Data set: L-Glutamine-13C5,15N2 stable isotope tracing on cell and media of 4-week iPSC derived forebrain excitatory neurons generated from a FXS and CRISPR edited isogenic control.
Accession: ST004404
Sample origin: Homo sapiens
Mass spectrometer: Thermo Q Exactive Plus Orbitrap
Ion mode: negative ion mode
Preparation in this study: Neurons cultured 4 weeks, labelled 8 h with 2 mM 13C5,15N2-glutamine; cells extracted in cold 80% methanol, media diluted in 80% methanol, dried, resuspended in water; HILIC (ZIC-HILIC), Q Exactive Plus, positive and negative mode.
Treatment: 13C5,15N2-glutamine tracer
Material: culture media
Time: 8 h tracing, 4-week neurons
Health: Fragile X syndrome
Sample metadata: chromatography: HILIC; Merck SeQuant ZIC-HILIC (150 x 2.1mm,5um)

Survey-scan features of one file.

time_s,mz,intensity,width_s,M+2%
156,249.090,2.3e5,3,-
156,246.100,2.3e5,3,-
156,108.032,2.3e5,10,-
156,222.078,2.3e5,3,-
156,124.014,2.3e5,9,-
156,215.068,2.2e5,7,-
156,226.110,2.2e5,5,-
156,126.019,2.1e5,12,-
156,206.068,2.1e5,9,-
156,217.084,2.1e5,6,-
156,266.116,2.0e5,6,-
156,192.089,2.0e5,6,-
156,181.051,2.0e5,12,-
156,180.041,2.0e5,12,-
156,92.013,2.0e5,9,-
156,238.085,2.0e5,3,-
156,208.062,2.0e5,7,-
156,151.070,1.9e5,6,-
156,129.045,1.9e5,7,-
156,215.057,1.9e5,14,-
156,259.095,1.8e5,3,-
156,160.087,1.8e5,7,-
156,153.066,1.8e5,9,-
156,239.069,1.8e5,6,-
156,139.014,1.7e5,10,-
156,168.077,1.7e5,10,-
156,281.116,1.7e5,3,-
156,271.095,1.7e5,3,-
156,176.093,1.7e5,9,-
156,234.100,1.7e5,3,-
156,227.069,1.7e5,6,-
156,258.100,1.7e5,6,-
156,242.068,1.6e5,4,-
156,240.100,1.6e5,7,-
156,238.073,1.6e5,3,-
156,254.105,1.6e5,6,-
156,268.096,1.6e5,6,-
157,125.035,1.1e6,12,-
157,111.019,9.0e5,12,-
157,76.003,6.1e5,10,-
157,151.050,4.8e5,10,-
157,98.035,3.8e5,12,-
157,109.003,3.4e5,10,-
157,141.030,2.5e5,10,-
157,125.071,1.8e5,10,-
157,139.061,1.6e5,6,-
158,72.992,2.0e5,10,-
158,100.984,1.6e5,24,-
164,190.054,2.5e5,19,-
164,172.957,2.0e5,16,-
164,116.927,1.7e5,20,-
166,76.987,6.5e5,4,-
166,117.020,4.9e5,6,-
170,228.089,9.6e5,9,-
170,229.084,6.7e5,9,-
170,255.100,6.3e5,9,-
170,232.084,5.0e5,3,-
170,230.068,5.0e5,3,-
170,242.105,4.9e5,9,-
170,252.100,4.6e5,3,-
170,227.105,4.5e5,9,-
170,240.089,4.4e5,9,-
170,144.043,4.2e5,6,-
170,244.084,3.7e5,9,-
170,246.100,3.5e5,3,-
170,282.111,3.5e5,9,-
170,267.100,3.4e5,9,-
170,124.059,3.2e5,12,-
170,266.116,3.1e5,10,-
170,103.029,2.9e5,9,-
170,249.090,2.9e5,9,-
170,129.045,2.8e5,12,-
170,253.121,2.8e5,4,-
170,264.101,2.8e5,9,-
170,240.100,2.7e5,9,-
170,231.100,2.6e5,12,-
170,227.069,2.6e5,10,-
170,234.100,2.5e5,3,-
170,259.095,2.4e5,10,-
170,254.105,2.3e5,3,-
170,241.121,2.2e5,4,-
170,245.116,2.2e5,3,-
170,217.109,2.2e5,12,-
170,256.084,2.1e5,10,-
170,245.079,2.0e5,7,-
170,248.080,2.0e5,9,-
170,235.074,2.0e5,10,-
170,238.073,1.9e5,10,-
170,229.073,1.9e5,9,-
170,296.127,1.9e5,10,-
170,285.111,1.8e5,10,-
170,256.096,1.8e5,9,-
170,269.080,1.8e5,7,-
170,250.085,1.7e5,12,-
170,284.127,1.7e5,4,-
170,276.101,1.7e5,4,-
170,263.105,1.7e5,10,-
170,233.068,1.6e5,10,-
170,226.092,1.6e5,4,-
170,272.116,1.6e5,4,-
